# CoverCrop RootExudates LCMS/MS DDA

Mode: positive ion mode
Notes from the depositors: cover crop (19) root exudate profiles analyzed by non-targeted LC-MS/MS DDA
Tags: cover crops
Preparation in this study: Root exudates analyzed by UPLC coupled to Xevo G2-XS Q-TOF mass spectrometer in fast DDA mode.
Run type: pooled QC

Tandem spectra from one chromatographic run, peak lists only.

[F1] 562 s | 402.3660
102.090/468
119.086/346
131.068/459
174.151/702
215.085/496
283.275/328
321.230/782
322.237/580
340.357/10000
340.393/371
341.362/1939
362.241/487
363.252/365
384.379/702
384.394/400
385.239/421
385.287/309

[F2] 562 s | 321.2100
82.983/2890
90.068/7230
93.080/2890
105.065/2530
107.087/4458
121.100/2530
129.070/2772
133.099/3011
135.123/2890
136.086/4458
137.124/2410
148.107/3132
148.124/2772
149.103/10000
158.085/3011
165.019/2650
168.096/5781
178.089/7590
178.878/2410
179.109/3132
189.165/3011
199.072/2410
203.957/2410
205.097/2890
219.224/3975
233.209/3011
235.063/4458
251.094/2772
263.227/2530
270.134/3011
275.148/2890
275.173/5180
281.048/2410
281.197/2650
303.186/2530
307.230/3132

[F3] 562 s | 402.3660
91.057/345
93.075/722
105.068/612
110.111/580
116.116/643
120.973/565
131.095/534
136.073/345
140.041/376
146.114/659
160.117/408
163.154/612
171.123/361
172.108/376
180.169/408
243.178/376
259.141/455
279.039/408
282.008/376
313.195/361
321.212/502
321.228/1098
325.055/424
340.357/10000
341.367/2274
343.254/565
362.222/706
363.263/737
367.702/424
375.280/376
384.254/502
384.294/395
384.389/894
385.261/376
385.285/455
385.383/408

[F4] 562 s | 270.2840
57.071/6083
67.053/2698
71.084/3743
77.009/3597
81.071/5668
83.083/2357
83.091/1852
95.085/3420
109.107/4445
111.118/2381
119.051/1534
121.108/2328
123.119/2645
145.067/1534
147.083/2698
162.107/1693
165.079/2486
171.106/2274
172.114/1647
184.086/2010
185.120/10000
186.083/2010
186.128/1905
198.055/1798
198.128/5238
199.138/2169
212.140/2010
214.119/2698
215.118/1588
227.169/2381
228.139/1534
228.172/2116
229.178/1588
240.113/2381
252.175/4338
253.158/1588

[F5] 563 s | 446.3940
340.358/10000
341.362/1456
384.376/320
384.389/602
428.408/712

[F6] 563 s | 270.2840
57.072/1188
67.062/2058
71.086/2551
71.092/3863
77.040/956
79.060/1073
82.068/1246
95.086/1130
95.094/2913
109.103/1391
123.114/1681
123.124/812
133.106/898
148.080/781
151.156/898
161.063/753
166.080/1362
168.103/1275
171.101/1843
171.110/3807
172.111/1854
184.105/1015
184.115/1656
185.118/10000
186.085/1854
198.132/1101
200.108/1217
200.140/1217
212.143/870
213.153/1285
228.140/782
229.170/759
237.156/1073
238.162/1652
240.177/841
255.194/1130

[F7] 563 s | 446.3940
81.073/393
231.147/309
340.360/10000
341.023/322
341.353/797
341.367/950
341.378/578
384.385/1729
384.410/440
385.388/520
428.403/965

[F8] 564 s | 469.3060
103.082/1423
107.089/934
130.058/1996
133.100/1019
159.122/1847
161.139/1833
175.150/1954
188.152/934
189.162/1253
203.179/977
205.160/2272
206.165/998
207.067/1338
213.164/2591
217.168/1338
231.219/1975
233.147/913
233.155/2267
236.123/1507
267.217/1996
273.183/1019
293.227/871
345.151/871
349.254/1567
349.311/1040
389.187/913
405.315/3022
406.316/1083
423.306/857
423.329/10000
424.335/3227
425.271/934
439.296/920
439.316/3244
439.337/932
451.327/977

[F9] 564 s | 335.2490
57.072/995
69.069/561
71.085/2605
71.089/778
83.095/1199
85.102/1122
87.047/1199
89.061/10000
91.026/612
107.017/1071
107.047/612
107.055/842
107.072/714
107.081/612
133.084/2347
145.108/714
150.100/944
151.141/638
152.114/1250
153.098/714
163.097/561
198.116/2067
213.113/740
219.036/714
224.122/1071
231.218/740
237.105/714
247.167/714
265.184/587
278.186/612
280.180/944
280.204/1199
295.191/765
295.216/1224
317.273/919
335.244/944

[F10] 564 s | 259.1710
55.056/1152
57.068/672
65.037/480
69.069/576
79.060/2017
83.090/1921
93.072/792
96.078/480
97.104/480
107.069/504
115.061/576
118.072/816
122.057/480
128.063/1057
130.064/672
133.110/624
136.932/528
136.938/543
147.083/528
147.110/504
157.075/504
173.128/552
176.958/552
179.087/552
180.040/528
182.094/552
185.130/1105
195.121/624
203.147/504
214.117/504
216.143/600
219.179/696
229.114/984
230.105/1344
244.135/1609
245.122/10000

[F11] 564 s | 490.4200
99.050/439
129.072/513
143.164/345
201.176/356
214.072/335
269.154/335
275.163/335
279.090/356
279.201/345
340.359/690
343.283/481
347.115/450
367.096/962
368.156/398
384.385/10000
385.396/471
392.213/377
407.781/398
408.139/550
409.122/460
409.155/942
410.123/513
411.049/335
414.275/492
428.414/3393
429.129/418
429.337/690
429.408/1117
429.421/1352
432.367/460
446.389/398
449.193/554
449.226/377
471.785/481
473.338/377
481.376/398

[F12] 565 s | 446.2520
109.110/1928
153.093/2448
203.147/6348
203.157/1928
227.110/1341
231.137/10000
232.143/2115
243.151/1565
253.149/1788
259.135/5183
259.173/1537
263.165/4310
263.180/1677
264.168/1788
277.180/7670
291.156/3870
291.168/3088
292.168/1117
295.176/1509
297.296/1145
302.255/1229
305.175/5867
306.176/2627
309.209/4360
309.224/1472
319.195/1313
337.207/2403
340.358/2375
347.242/2180
357.367/1844
359.347/1705
361.823/1285
384.362/1091
384.373/3463
384.392/3782
429.356/1872

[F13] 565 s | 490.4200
69.072/1126
114.097/997
119.050/901
163.148/997
190.156/1415
198.143/901
206.077/1030
238.115/933
266.034/965
350.242/1062
351.193/965
356.134/965
363.244/1576
367.109/1664
369.147/1480
372.984/869
384.373/4476
384.384/10000
385.382/2059
392.101/869
408.132/3830
408.203/1122
410.131/3539
413.192/1126
416.189/901
421.245/1319
428.411/9132
429.331/1352
429.403/1223
434.327/1094
449.226/997
449.294/933
450.277/1415
455.240/1062
472.354/1513
482.355/1190

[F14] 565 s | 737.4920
516.277/61
737.501/10000

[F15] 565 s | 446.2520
57.069/561
97.031/663
111.082/476
119.089/731
153.090/748
203.137/646
203.157/828
231.136/10000
231.148/3601
232.140/2124
254.137/510
259.170/646
263.165/3567
267.142/595
277.182/5098
291.161/4673
305.167/1097
305.181/6006
306.182/493
309.212/3193
310.206/748
319.201/1019
321.249/459
321.316/493
323.111/696
324.159/561
334.253/679
337.204/1343
338.210/952
348.275/679
356.321/476
360.197/696
369.230/748
405.190/663
429.306/493
432.809/781

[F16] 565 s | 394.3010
95.088/2005
159.123/740
166.883/802
169.037/1203
173.135/956
187.111/864
199.115/1080
201.126/740
212.240/1511
224.126/864
224.144/771
225.117/1481
233.162/802
239.205/1110
243.117/2498
245.101/1943
245.789/956
253.041/709
267.200/1419
278.211/709
279.178/1172
281.170/1110
289.186/1511
295.208/833
296.258/10000
297.262/1357
301.144/1264
313.105/833
333.259/802
334.250/802
341.225/802
349.269/771
353.134/1913
353.176/709
353.207/833
359.167/1080

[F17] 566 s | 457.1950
104.080/1911
107.086/1574
125.094/2303
125.107/1460
133.104/1742
135.082/1460
137.064/1629
140.106/2416
161.130/1798
187.113/1405
213.166/1966
219.185/1742
223.155/3034
237.158/1742
270.247/1742
323.241/1798
332.149/2753
335.155/10000
340.324/2135
375.157/2303
376.179/3090
397.240/2527
412.145/2810
412.334/2810
414.229/2191
416.219/2527
416.267/2079
417.159/2023
417.182/1517
417.209/1854
417.247/2527
429.187/2135
430.191/2473
438.292/6629
440.230/1460
440.335/1911

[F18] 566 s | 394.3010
100.037/1129
112.004/1092
145.100/873
148.109/910
151.148/801
153.118/910
172.126/1056
188.064/2002
195.084/801
197.147/1056
201.086/910
211.139/1383
221.224/801
227.179/1237
231.140/837
239.160/1420
244.175/910
249.191/910
263.197/983
268.307/873
271.004/801
274.227/2039
278.246/801
281.154/837
296.256/10000
297.267/2547
300.240/873
301.251/873
315.282/801
333.247/837
334.244/1019
335.171/1747
353.168/837
355.151/873
355.233/910
358.341/1747

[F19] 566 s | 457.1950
82.075/1900
95.090/2253
97.071/3169
111.083/2183
148.121/2042
153.094/2112
176.013/2534
194.035/2112
205.185/1900
225.937/2393
233.883/2324
245.156/1831
257.164/2675
260.095/1900
294.230/2324
299.159/2393
301.133/1971
311.181/1690
328.034/1690
330.812/2042
335.156/10000
357.139/1760
360.926/2183
371.305/2183
376.189/3098
378.181/3238
395.291/2885
397.227/1900
397.240/2183
399.262/2605
402.236/2534
412.331/1971
413.230/1900
416.183/2885
421.307/2183
428.206/1760

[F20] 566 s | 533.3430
125.106/3874
168.056/4000
188.119/3123
189.005/4626
191.106/4123
215.109/10000
245.132/3374
245.199/8996
275.167/3249
294.092/4749
300.207/3374
310.189/3000
329.122/4626
337.150/3500
344.244/4626
364.189/3000
365.149/3500
365.165/4251
387.258/3374
397.269/7749
404.175/3000
406.253/2874
407.194/3000
412.091/3874
420.186/3623
437.038/3000
459.264/3123
463.315/3374
471.345/4123
477.653/6374
479.358/3123
487.303/3249
489.347/3249
515.310/3874
515.381/3000

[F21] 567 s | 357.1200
83.085/969
88.067/921
105.041/1408
113.062/969
115.051/1163
135.078/969
137.021/969
172.086/969
175.084/1017
183.116/1648
187.079/1017
191.111/1599
193.093/1260
199.080/969
203.160/1163
204.143/969
208.171/1115
211.091/1017
216.175/1017
217.122/2664
222.133/1017
225.094/1066
231.106/1841
231.256/1163
234.946/1017
246.081/1163
249.232/969
259.150/1163
274.197/1453
298.298/2133
302.068/969
307.163/969
313.291/1066
317.195/5309
317.212/10000
339.347/2569

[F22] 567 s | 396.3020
69.071/869
71.085/2078
71.092/1225
85.098/781
85.106/1333
85.112/1215
88.055/1158
89.061/10000
89.066/4243
91.059/1895
121.099/1053
131.096/869
133.088/6025
133.099/1368
134.090/710
134.097/1368
141.163/1079
157.107/2236
161.132/737
165.049/869
175.115/1316
175.145/2920
181.108/869
186.195/895
191.080/947
193.117/1237
203.142/1026
217.124/1921
226.220/789
259.178/842
296.231/921
303.136/737
355.196/842
357.140/3027
357.156/4155
379.272/947

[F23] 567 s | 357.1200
83.091/948
105.035/1620
105.041/1547
122.103/790
123.085/1581
135.084/830
137.062/1265
159.054/1423
163.120/790
171.115/869
173.054/790
178.128/790
187.081/1778
195.120/830
197.129/790
211.063/1028
223.121/1225
223.143/830
224.154/790
228.061/1146
230.200/1225
230.889/790
232.086/830
233.155/948
256.872/948
260.194/790
261.087/2095
273.083/869
298.289/948
299.008/869
301.156/1146
312.255/1028
317.194/5770
317.210/10000
321.251/830
329.212/909

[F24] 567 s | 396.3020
57.076/1443
85.101/2935
89.059/10000
89.065/2491
95.087/953
110.059/880
117.103/1247
121.099/1002
133.087/3545
133.096/1736
141.167/1589
147.114/953
161.139/1370
163.109/1272
173.100/1760
177.106/1467
217.122/919
217.130/964
229.109/1002
231.129/1053
231.147/1904
240.001/1027
247.157/856
262.101/856
280.249/856
294.099/1541
295.097/856
314.208/953
317.101/1125
337.201/929
337.314/2195
337.327/2213
338.203/1931
354.250/1002
357.143/7925
357.160/5640

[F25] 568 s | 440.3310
85.102/1152
87.043/352
87.051/1281
89.059/8477
89.067/1962
95.088/329
99.115/344
112.110/341
112.131/399
128.070/458
133.085/10000
133.093/2876
133.971/517
134.088/1035
177.111/3105
177.119/1970
182.144/341
210.156/740
211.151/329
221.137/399
224.163/458
236.062/388
239.150/1340
283.178/3503
301.112/423
338.943/529
357.138/540
357.158/1259
358.144/2856
358.158/2703
359.146/1750
359.159/1158
399.242/447
400.225/376
405.299/505
440.334/552

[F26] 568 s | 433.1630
98.920/1312
109.102/1312
121.070/1750
180.070/2459
186.129/1476
189.043/2404
190.076/1312
193.006/3443
193.121/1913
197.980/1202
202.049/2678
208.135/1913
222.102/2569
223.185/3061
229.168/1585
260.170/3443
265.035/1312
290.159/1640
294.205/1421
302.114/2897
305.167/1312
316.149/1312
317.214/2569
326.162/1804
327.182/1530
331.136/1530
332.167/1476
348.263/1750
351.130/10000
352.135/2980
369.177/1804
369.733/1694
373.326/1750
374.194/2841
390.300/1859
393.183/2569

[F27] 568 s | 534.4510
127.118/493
340.360/10000
341.362/2643
384.385/5524
385.383/1246
472.434/1734
472.454/779
473.442/610
494.300/603
516.460/600
517.473/582

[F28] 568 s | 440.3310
85.099/486
85.107/585
89.056/2269
89.063/6235
90.066/318
100.113/518
133.086/10000
149.023/416
151.099/397
160.122/887
177.113/2598
178.121/388
182.150/360
195.123/915
210.145/786
259.212/333
283.177/887
312.293/379
341.237/1008
357.154/1361
358.121/305
358.154/5044
359.154/370
365.211/314
384.193/379
399.272/379
400.287/351
422.343/360

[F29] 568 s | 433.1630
95.094/1681
117.090/1921
137.134/3202
143.090/1841
145.100/2081
157.097/2081
171.098/2641
183.067/2961
189.126/4401
202.051/3282
203.141/2001
213.157/1681
215.083/6002
239.152/1841
254.124/3121
259.171/2881
289.064/1921
306.247/2480
307.198/1761
311.047/1921
320.142/2240
326.976/2081
349.115/2721
350.173/4640
351.130/10000
364.185/2320
371.261/2160
374.218/2881
389.277/4720
392.198/1761
392.211/1761
392.225/3362
393.230/3282
397.284/2961
398.341/2320
426.130/2081

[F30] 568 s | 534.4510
233.088/388
274.783/370
278.196/370
340.357/10000
341.361/1039
371.106/947
384.383/3757
384.406/958
385.388/623
411.135/402
411.161/374
453.335/428
472.435/1261
493.351/409
516.459/1300
516.484/1082
517.465/560

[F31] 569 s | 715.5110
59.049/1037
59.053/498
97.062/317
115.074/703
117.092/10000
118.096/401
158.124/323
175.133/5840
233.175/3230
675.318/338
715.518/306

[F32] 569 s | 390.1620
82.068/2451
98.096/1100
107.087/1501
110.112/1300
123.050/1100
133.098/1000
135.080/1250
138.092/1750
141.039/1050
161.132/1050
164.141/1901
187.152/2472
195.113/1201
202.047/1201
208.152/1551
222.131/1050
235.221/1250
241.192/1000
264.723/1250
267.135/2951
274.178/1350
281.226/1150
284.110/1701
291.173/1000
303.241/2000
308.296/10000
309.186/1650
309.302/2000
311.737/1100
315.160/1551
319.851/1350
332.174/1300
335.123/1000
345.202/1201
348.193/1000
349.277/1250

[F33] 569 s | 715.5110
59.049/1205
101.093/352
115.071/818
115.078/1289
117.091/10000
118.095/967
157.123/414
159.150/345
173.118/396
175.132/4949
175.143/1076
233.175/1636
233.187/734
357.145/527
698.428/536
715.517/301

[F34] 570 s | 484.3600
85.101/1108
89.060/8120
117.094/378
133.086/10000
134.093/850
141.164/537
177.112/1274
177.120/443
224.140/401
239.155/722
283.174/558
305.219/354
311.169/316
327.208/2318

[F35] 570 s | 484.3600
71.090/327
89.059/3521
89.064/2179
133.087/10000
134.088/317
141.169/539
177.109/986
177.120/603
178.118/317
239.148/760
247.218/437
283.170/302
283.181/363
327.193/336
327.207/817

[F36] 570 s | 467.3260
89.059/10000
89.065/7827
105.031/953
123.040/1351
123.086/1073
133.084/9609
133.092/2446
173.140/2146
176.909/1033
178.119/1033
179.110/994
218.175/953
227.141/1073
252.103/994
277.150/1311
278.070/1113
304.120/994
314.176/1033
317.097/1033
337.914/1947
345.792/953
358.168/1192
368.229/1152
369.211/1152
381.221/953
385.214/1709
388.279/1152
392.243/3059
395.263/1192
402.771/953
409.278/3259
410.190/2661
412.137/1868
423.303/2305
449.210/1788
450.366/953

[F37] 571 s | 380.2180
83.086/2198
91.057/2294
97.098/2198
97.113/6978
107.088/2198
119.092/4302
125.101/2198
141.073/3250
142.937/2294
148.075/2389
151.068/2294
153.092/2964
165.071/2389
171.121/4014
173.133/2676
182.185/4346
182.199/10000
183.188/3918
185.016/3154
189.172/5259
193.108/3728
219.179/2198
224.114/3918
233.810/3154
236.117/3918
249.146/2294
252.002/3059
257.163/3535
275.184/2581
283.176/2581
285.230/2485
298.219/4587
313.095/2771
340.171/3250
344.147/2676
363.237/5063

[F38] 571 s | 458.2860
87.045/1052
87.052/671
103.040/1241
108.061/359
121.061/409
121.068/1779
131.071/1076
133.067/1215
135.078/1155
147.082/445
159.088/459
165.089/414
165.100/1014
177.091/1284
179.111/847
197.119/969
197.129/949
203.119/373
209.119/459
233.192/348
245.192/516
265.140/352
276.131/481
329.167/1300
330.174/430
335.156/10000
336.156/2847
336.175/591
353.168/796
363.164/481
376.178/1100
376.191/528
377.187/1168
377.202/360
401.304/610
458.286/573

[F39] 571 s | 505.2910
112.112/2482
205.082/2687
207.072/2379
213.102/2997
224.172/2274
232.963/3514
257.154/2687
261.119/4134
263.228/2274
273.217/4341
274.064/2482
277.793/2274
297.150/2379
309.168/3100
311.091/5683
312.158/2893
319.191/2687
319.222/7028
319.712/2893
329.172/2274
341.139/5355
341.152/2893
366.089/2274
381.130/3204
388.239/4964
424.122/3545
424.149/10000
446.368/2379
459.360/7959
464.294/2790
465.103/2274
465.673/2482
471.054/2379
471.170/2687
487.299/4031
489.260/2274

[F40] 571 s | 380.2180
95.084/3106
107.087/8838
109.028/2866
121.101/2627
135.123/6690
136.083/2508
136.127/2987
149.082/2508
149.092/2508
155.038/3703
163.092/5493
167.003/5015
172.095/5612
173.168/3345
175.149/7644
182.195/9315
183.186/2627
183.199/3941
189.170/2746
193.125/2627
204.038/2866
211.026/2866
215.147/2627
216.968/2746
234.220/4299
254.233/3464
262.143/3345
263.094/7406
293.164/2866
301.040/2987
327.253/2866
337.249/4896
339.179/2508
339.197/10000
339.211/4657
371.804/2987
